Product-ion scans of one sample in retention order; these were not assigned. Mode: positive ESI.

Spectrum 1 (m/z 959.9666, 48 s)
959.973  100
945.548  1
902.006  9
825.984  5
804.196  9

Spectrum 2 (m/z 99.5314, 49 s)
97.009  73
88.024  100
83.012  23
80.983  23
79.036  41
79.018  23

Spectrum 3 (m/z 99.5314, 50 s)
97.027  100
96.010  88
79.018  59

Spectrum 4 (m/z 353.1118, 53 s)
334.913  6
332.891  5
331.210  6
329.907  8
326.918  10
324.928  6
323.353  7
322.920  9
308.109  9
307.108  100
297.900  8
281.091  5
272.884  9
266.853  7
263.080  27
260.863  8
207.053  6
201.037  5

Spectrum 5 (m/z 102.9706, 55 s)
100.038  38
93.019  21
88.022  80
84.961  100

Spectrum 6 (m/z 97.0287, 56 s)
92.360  16
87.003  100
79.000  84

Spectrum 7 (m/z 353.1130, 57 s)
351.220  6
351.192  7
340.389  7
336.900  7
318.898  5
312.867  6
308.111  19
307.210  6
307.106  100
296.865  6
290.903  6
281.946  8
263.082  21
259.895  6
249.855  7
247.858  5
219.050  7
185.902  6

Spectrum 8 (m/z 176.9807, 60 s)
176.982  100
174.983  19
160.001  13
159.971  19
158.969  39
158.007  22
157.958  10
140.964  13
138.963  15
87.872  3

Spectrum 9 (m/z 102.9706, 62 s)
102.968  21
97.025  8
88.026  6
84.960  100

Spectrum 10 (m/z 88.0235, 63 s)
88.024  100
84.623  8

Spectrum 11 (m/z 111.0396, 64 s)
100.031  50
99.530  85
98.512  45
90.525  100
89.221  8
81.520  46

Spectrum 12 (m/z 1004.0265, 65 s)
945.978  7
944.997  21
944.203  5
944.125  6
943.985  100
922.000  6
809.585  6
769.643  8
756.676  5
450.204  5

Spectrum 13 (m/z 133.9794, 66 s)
133.983  100
125.970  81
118.004  7
75.046  40

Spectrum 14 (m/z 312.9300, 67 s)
312.933  82
311.299  14
296.910  5
295.923  15
294.920  100
292.952  7
290.914  12
287.151  12
278.929  13
278.892  9
277.908  45
276.914  26
258.894  25
257.927  22
256.891  14
242.919  14
162.010  14

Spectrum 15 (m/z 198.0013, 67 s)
192.980  15
179.970  35
176.981  27
176.018  29
175.011  27
174.978  100
174.018  8
165.160  19
139.966  17
138.965  6
113.985  28

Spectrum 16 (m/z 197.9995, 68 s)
197.997  100
194.906  28
193.991  22
188.966  44
178.973  27
138.967  24
120.987  26
114.896  7

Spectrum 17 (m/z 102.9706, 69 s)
102.972  37
100.992  7
97.028  16
85.986  11
84.960  100

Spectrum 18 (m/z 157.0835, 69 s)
157.082  100
143.075  6
142.987  35
133.977  41
124.977  34
123.043  15
120.981  25
116.963  4
107.924  3
102.970  40

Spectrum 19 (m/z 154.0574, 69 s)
154.055  100
145.995  30
145.011  21
134.983  34
132.043  74
131.975  29
125.002  17
123.936  25
113.956  24
102.972  30
80.051  28

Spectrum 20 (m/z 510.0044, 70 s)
507.998  30
507.495  100
507.222  15
506.837  15
498.531  17
498.494  28
488.808  17
472.126  16
462.821  17
458.139  22
451.515  23
435.847  16
429.343  19
421.503  16
410.826  15
407.069  22
402.390  16
396.755  24

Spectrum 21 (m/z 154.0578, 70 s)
154.057  100
142.980  19
134.987  13
116.991  16
108.945  12
79.001  2

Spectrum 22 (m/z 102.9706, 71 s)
102.972  9
94.509  8
90.526  17
84.959  100

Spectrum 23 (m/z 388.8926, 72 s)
377.373  29
370.883  100
369.866  49
368.879  48
368.826  29
359.246  38
354.898  30
344.170  30
332.869  31
316.855  45
314.853  28
310.913  58
304.943  34
300.884  49
297.904  29
292.888  28
273.850  35
224.933  31

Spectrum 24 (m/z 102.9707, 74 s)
102.970  13
100.030  10
97.028  14
88.025  18
84.981  5
84.961  100
81.013  6
79.019  13

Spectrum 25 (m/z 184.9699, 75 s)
184.971  100
173.961  18
172.968  27
170.110  24
166.986  16
166.959  16
164.074  15
163.964  13
162.011  32
159.967  23
156.978  19
149.965  9
148.975  52
142.982  53
133.986  21
130.908  17
106.964  23
84.959  13

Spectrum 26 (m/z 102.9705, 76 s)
102.972  25
100.033  19
97.027  37
89.050  9
89.028  18
88.020  18
84.959  100
79.019  21

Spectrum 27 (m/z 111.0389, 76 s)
108.361  8
99.530  100
90.525  28
74.973  12

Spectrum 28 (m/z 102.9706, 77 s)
102.970  38
97.031  22
91.027  10
84.961  100
79.019  13

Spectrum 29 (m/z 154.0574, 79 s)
154.060  100
150.024  12
142.987  40
135.042  15
133.980  36
133.043  26
132.044  15
125.945  15
125.058  11
125.002  12
119.037  28
117.954  10
100.935  18
97.959  35

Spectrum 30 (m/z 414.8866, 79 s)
396.881  34
386.902  68
378.873  100
369.884  64
367.366  43
351.866  32
346.400  37
341.856  43
336.923  33
336.850  38
332.863  74
328.395  36
323.862  55
317.809  38
315.851  43
314.844  56
309.875  37
161.990  38

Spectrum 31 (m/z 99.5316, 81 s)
97.029  33
88.024  100
82.013  24
79.017  49

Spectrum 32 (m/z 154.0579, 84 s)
154.056  100
145.018  15
142.045  3
135.945  14
134.988  13
132.043  28
125.005  18
116.987  11
112.992  10
110.031  19
108.045  13
106.991  19
97.007  16

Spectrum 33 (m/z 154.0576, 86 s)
154.056  100
142.980  10
141.046  6
133.983  13
124.980  5
123.159  2
122.038  6
117.935  4
117.040  5
116.967  3
78.999  5

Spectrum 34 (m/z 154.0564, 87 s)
154.058  100
145.017  16
143.981  10
142.976  12
141.049  11
132.042  8
131.971  6
128.041  9
125.000  14
111.007  5
90.945  8

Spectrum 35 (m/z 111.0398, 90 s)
100.507  53
99.531  42
98.512  100
97.030  53
90.526  53
88.510  5
87.003  98
79.016  50

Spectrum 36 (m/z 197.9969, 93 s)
198.001  48
194.988  31
193.041  21
192.023  19
186.109  38
180.942  23
178.997  27
176.985  25
174.987  100
170.961  34
156.966  28

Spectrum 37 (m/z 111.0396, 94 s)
109.036  71
99.013  61
97.028  66
88.027  100
79.019  71
75.982  10

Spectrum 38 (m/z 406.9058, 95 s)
388.895  100
370.875  46
369.849  39
368.888  96
360.868  36
359.208  34
350.904  37
346.178  36
339.217  44
336.888  54
334.864  36
331.214  33
298.847  46
296.853  36
257.843  42
215.925  37
205.922  43
196.921  36

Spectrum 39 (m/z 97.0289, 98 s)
90.525  100
87.004  88

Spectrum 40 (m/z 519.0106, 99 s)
510.032  25
507.494  100
498.866  20
485.301  22
478.880  18
477.447  40
471.842  22
471.158  23
460.821  22
459.845  23
443.340  20
441.481  31
419.110  28
393.840  23
384.808  21
374.806  18
366.089  23
315.836  19

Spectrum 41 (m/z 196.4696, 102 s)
189.951  24
184.961  31
180.983  21
177.984  20
176.982  100
174.985  20
165.050  7
163.958  32
159.965  24
151.096  14
133.082  25
107.070  22

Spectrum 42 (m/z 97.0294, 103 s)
89.505  100
88.025  86
78.984  64

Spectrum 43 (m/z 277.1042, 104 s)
277.108  100
260.927  21
252.965  34
252.917  17
251.911  13
248.943  35
243.920  16
239.940  14
237.932  17
236.949  16
234.947  30
230.930  30
212.917  28
204.876  14
203.907  17
194.909  36
185.904  13
163.036  18

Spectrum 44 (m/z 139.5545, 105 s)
134.944  8
128.040  6
126.045  13
121.985  5
120.980  59
117.038  6
104.029  5
103.977  5
102.970  100
100.990  4
95.023  7
87.026  5
84.960  61

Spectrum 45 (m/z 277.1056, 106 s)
277.102  100
266.949  22
256.934  6
251.083  7
250.939  7
248.939  7
239.936  6
236.919  5
234.953  15
233.903  6
231.928  5
221.927  6
213.924  13
212.920  5
200.925  7
198.960  5
194.911  6
112.083  5

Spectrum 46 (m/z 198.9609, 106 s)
198.959  34
192.999  26
182.982  100
180.940  73
180.132  13
141.954  31
102.972  32
85.963  21

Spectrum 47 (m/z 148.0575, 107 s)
148.055  61
140.056  10
139.052  100
130.997  11
129.960  9
117.039  17
113.963  9
113.017  15
112.010  11
85.966  12
84.959  18

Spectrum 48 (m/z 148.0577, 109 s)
148.056  76
143.107  16
140.050  19
139.092  6
139.050  100
126.048  63
125.023  15
120.979  12
119.000  12
117.040  13
102.973  15
100.996  15

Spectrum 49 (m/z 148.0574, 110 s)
148.058  100
139.050  63
138.989  21
137.977  26
128.087  12
125.992  30
117.043  23
89.946  14
88.951  16

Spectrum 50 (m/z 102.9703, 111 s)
102.972  41
97.029  27
88.023  58
84.960  100
79.018  35

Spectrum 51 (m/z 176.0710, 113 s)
176.070  100
165.964  7
159.987  4
159.966  6
158.975  21
157.964  5
156.971  6
154.057  38
146.954  7
139.939  4
138.965  6
137.963  7
134.980  9
131.001  6
126.044  7
125.004  10
100.991  5
96.994  5

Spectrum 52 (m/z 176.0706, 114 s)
176.070  100
161.019  1
159.966  5
156.996  4
154.055  4
140.964  3
139.962  4
138.964  6
133.979  7
132.041  4
124.999  3
124.971  2
116.976  5
101.059  4

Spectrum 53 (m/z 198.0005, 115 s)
198.000  97
194.987  15
192.984  23
184.956  22
176.981  13
174.986  100
159.093  6
157.976  22
156.973  55
144.963  22

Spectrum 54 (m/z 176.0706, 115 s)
176.070  100
173.985  3
166.071  3
163.031  2
159.969  5
158.968  2
157.010  2
156.973  9
154.057  17
145.055  3
144.981  3
141.954  3
141.048  6
138.982  2
136.946  3
132.041  6
119.023  2
106.995  3

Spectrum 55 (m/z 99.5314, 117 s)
97.890  21
97.030  77
90.951  13
88.025  100
84.960  23
79.018  29

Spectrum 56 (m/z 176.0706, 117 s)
176.070  100
167.026  2
159.032  2
158.965  5
158.001  4
157.972  3
156.973  3
154.056  20
145.021  3
142.984  3
141.047  3
140.962  2
138.966  3
132.041  3
131.975  1
131.001  2
101.026  2
97.030  2

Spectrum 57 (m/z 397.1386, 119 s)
352.139  26
351.133  100
307.103  23
263.082  17
219.053  7

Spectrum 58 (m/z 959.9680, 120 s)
959.971  100
957.996  8
950.519  2
947.402  2
910.598  1
881.667  1
835.058  3
830.205  1
816.608  3
815.163  3
679.214  2
656.633  3
612.260  5
480.987  3
399.443  1
135.118  1

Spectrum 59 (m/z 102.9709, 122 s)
102.970  46
84.959  100

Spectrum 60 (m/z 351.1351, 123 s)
351.131  100
334.921  21
332.410  19
331.885  20
322.891  17
321.898  17
312.913  20
307.121  22
304.901  18
304.141  17
296.870  23
290.042  26
277.856  29
271.920  30
261.921  25
240.877  23
176.037  21
163.024  18

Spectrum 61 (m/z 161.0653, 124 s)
161.065  100
148.057  6
145.019  1
143.998  6
140.052  1
139.052  18
138.998  1
135.050  2
126.042  5
124.957  1
120.981  1
119.000  2
117.038  2
113.963  1
113.034  1
104.034  1
100.993  1
84.961  2

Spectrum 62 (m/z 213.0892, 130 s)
213.085  100
202.947  11
200.950  25
191.073  16
184.929  11
182.072  12
176.926  13
176.068  23
175.936  15
172.960  13
167.059  16
160.057  48
145.053  25
144.000  17
141.101  18
133.978  13
124.974  10
103.021  17

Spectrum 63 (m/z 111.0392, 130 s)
100.034  100
97.029  54
90.993  9
88.026  94
79.015  18
78.997  50
74.930  50

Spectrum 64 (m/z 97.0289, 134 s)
81.500  35
79.161  41
79.002  100

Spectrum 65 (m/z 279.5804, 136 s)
278.072  21
277.080  26
276.918  23
270.916  31
269.921  28
269.073  23
268.071  100
260.931  25
259.068  61
251.080  33
248.940  21
242.921  20
208.047  22
185.092  25
185.013  22
183.066  30
162.919  20
116.975  21

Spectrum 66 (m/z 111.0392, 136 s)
108.537  31
100.240  9
99.538  33
98.513  30
90.526  100
78.857  7
74.973  24

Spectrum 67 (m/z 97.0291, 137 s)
91.570  76
88.023  97
78.996  100

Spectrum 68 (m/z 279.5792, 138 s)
269.920  19
268.072  100
233.066  21
232.064  20
230.928  23
224.889  22
223.057  49
205.039  20
202.951  27
195.022  19
193.947  36
193.057  21
185.079  50
183.078  33
183.030  22
168.039  21
99.047  21
98.975  39

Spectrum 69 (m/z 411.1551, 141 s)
409.184  17
391.866  11
374.909  11
374.215  9
367.148  12
366.152  15
365.261  12
365.149  100
343.839  10
334.862  9
321.107  11
314.833  11
288.834  13
287.842  11
251.081  17
233.075  9
207.052  17
189.042  9

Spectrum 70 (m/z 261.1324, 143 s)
261.133  100
254.952  1
239.067  8
234.960  4
229.064  2
221.918  3
215.124  2
202.066  1
178.918  2
169.051  2
164.971  3
163.962  4
100.993  4

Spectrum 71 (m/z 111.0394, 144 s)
100.035  62
97.029  100
88.024  48
77.997  36

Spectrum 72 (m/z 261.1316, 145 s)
261.131  100
259.126  3
255.883  2
252.971  2
242.927  5
237.027  2
234.960  2
234.926  1
222.091  3
221.043  3
220.060  3
216.938  3
205.066  4
203.945  4
192.891  2
161.035  4
84.875  1

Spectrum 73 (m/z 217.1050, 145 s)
217.105  100
208.935  7
200.946  7
198.958  6
197.999  5
182.981  7
172.028  6
162.938  5
162.796  1
134.937  5
119.059  5

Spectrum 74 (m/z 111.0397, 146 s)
97.019  44
96.010  51
94.015  35
91.027  83
88.021  100
79.016  52
77.998  47

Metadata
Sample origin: Homo sapiens
Acquired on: maXis
Clinical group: healthy
Method: C18 reverse phase, ESI positive, maXis
Material: facial skin swab
Extract: ethanol-water 1:1
Study: Shiseido skin samples
Tags: skin, beauty products
Repository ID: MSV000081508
